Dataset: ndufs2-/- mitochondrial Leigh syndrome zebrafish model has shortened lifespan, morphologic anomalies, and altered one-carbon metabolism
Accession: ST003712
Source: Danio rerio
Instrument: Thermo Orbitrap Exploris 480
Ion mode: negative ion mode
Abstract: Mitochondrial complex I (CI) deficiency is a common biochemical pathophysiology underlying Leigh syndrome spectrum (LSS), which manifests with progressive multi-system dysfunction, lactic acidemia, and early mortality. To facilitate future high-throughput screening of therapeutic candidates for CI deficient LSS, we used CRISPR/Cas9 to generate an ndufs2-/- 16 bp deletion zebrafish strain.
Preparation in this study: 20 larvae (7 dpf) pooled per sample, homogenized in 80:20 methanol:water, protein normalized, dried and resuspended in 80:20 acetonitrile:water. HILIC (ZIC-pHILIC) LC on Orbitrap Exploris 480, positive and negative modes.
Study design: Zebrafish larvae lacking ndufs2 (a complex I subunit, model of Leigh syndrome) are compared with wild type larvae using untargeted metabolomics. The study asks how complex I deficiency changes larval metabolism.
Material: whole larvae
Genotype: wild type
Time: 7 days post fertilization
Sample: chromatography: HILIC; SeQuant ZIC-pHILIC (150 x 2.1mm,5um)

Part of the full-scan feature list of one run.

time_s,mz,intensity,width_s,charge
105,760.515,4.3e5,6,-
105,568.363,3.7e5,9,-
105,465.146,3.5e5,7,-
105,524.311,3.3e5,9,-
105,257.240,2.7e5,6,-
107,399.149,7.6e5,16,-
107,626.347,5.8e5,6,-
107,580.363,4.4e5,24,-
107,480.320,4.2e5,11,-
107,556.354,3.7e5,6,-
107,285.271,3.4e5,10,-
107,464.279,3.0e5,10,-
107,185.119,2.5e5,138,-
107,122.025,2.1e5,11,-
107,271.228,2.0e5,155,-
108,134.895,3.9e5,32,-
108,1019.634,3.2e5,9,-
108,214.145,2.7e5,11,-
108,133.066,2.5e5,13,-
108,152.996,2.2e5,10,-
108,839.565,2.1e5,11,-
108,455.287,1.8e5,10,-
108,557.330,1.2e5,17,-
111,282.253,4.2e5,46,-
111,206.050,1.8e5,13,-
111,298.239,1.4e5,44,-
112,160.936,3.7e5,22,-
112,556.327,2.8e5,54,-
112,277.120,1.5e5,20,-
112,167.072,1.4e5,16,-
114,124.041,2.2e5,46,-
114,159.939,1.5e5,6,-
114,254.221,1.2e5,22,-
114,424.934,1.2e5,20,-
115,418.326,5.7e5,33,-
115,583.382,4.7e5,33,-
115,134.048,1.5e5,47,-
115,114.020,1.5e5,47,-
115,211.098,1.1e5,7,-
117,456.898,1.7e5,42,-
117,380.231,1.6e5,14,-
117,482.958,1.6e5,20,-
117,193.000,1.3e5,9,-
117,515.917,1.3e5,13,-
117,866.584,1.1e5,22,-
118,255.197,1.4e5,23,-
119,447.193,2.9e5,37,-
119,518.916,1.4e5,17,-
119,518.288,1.3e5,13,-
121,480.301,3.4e5,20,-
121,257.240,2.3e5,13,-
121,578.288,1.6e5,46,-
121,484.955,1.4e5,12,-
121,136.049,1.3e5,14,-
121,177.041,1.3e5,16,-
122,285.272,2.7e5,140,-
122,219.067,2.1e5,13,-
122,193.000,1.2e5,13,-
124,847.562,1.1e6,50,1
124,135.971,3.0e5,30,-
124,153.042,2.1e5,47,-
124,458.895,2.1e5,57,-
124,171.030,1.8e5,165,-
124,467.940,1.6e5,24,-
124,796.545,1.4e5,6,-
124,459.328,1.4e5,32,-
125,128.036,1.3e6,183,-
125,530.303,1.0e6,59,-
125,112.052,8.5e5,52,-
125,199.134,3.3e5,97,-
125,821.547,2.8e5,39,-
125,773.547,2.2e5,50,-
125,465.943,1.7e5,32,-
125,116.072,1.5e5,77,-
125,422.937,1.4e5,29,-
125,118.051,1.4e5,39,-
125,506.872,1.4e5,17,-
125,516.919,1.4e5,19,-
125,270.253,1.3e5,20,-
125,348.159,1.2e5,9,-
127,492.856,1.4e5,20,-
127,501.901,1.4e5,20,-
128,213.186,1.5e5,36,-
128,893.612,1.2e5,19,-
130,531.316,1.6e5,10,-
131,115.004,3.2e5,22,-
131,242.148,1.4e5,17,-
134,838.563,3.1e5,32,-
134,204.060,2.7e5,83,-
134,892.609,2.6e5,166,-
134,261.008,2.1e5,26,-
134,283.084,1.4e5,29,-
134,139.007,1.2e5,17,-
135,864.578,1.2e6,34,-
135,241.145,1.0e6,63,-
135,99.009,3.9e5,19,-
135,816.578,2.7e5,55,-
135,531.289,2.6e5,13,-
135,101.061,2.5e5,49,-
135,840.578,2.0e5,53,-
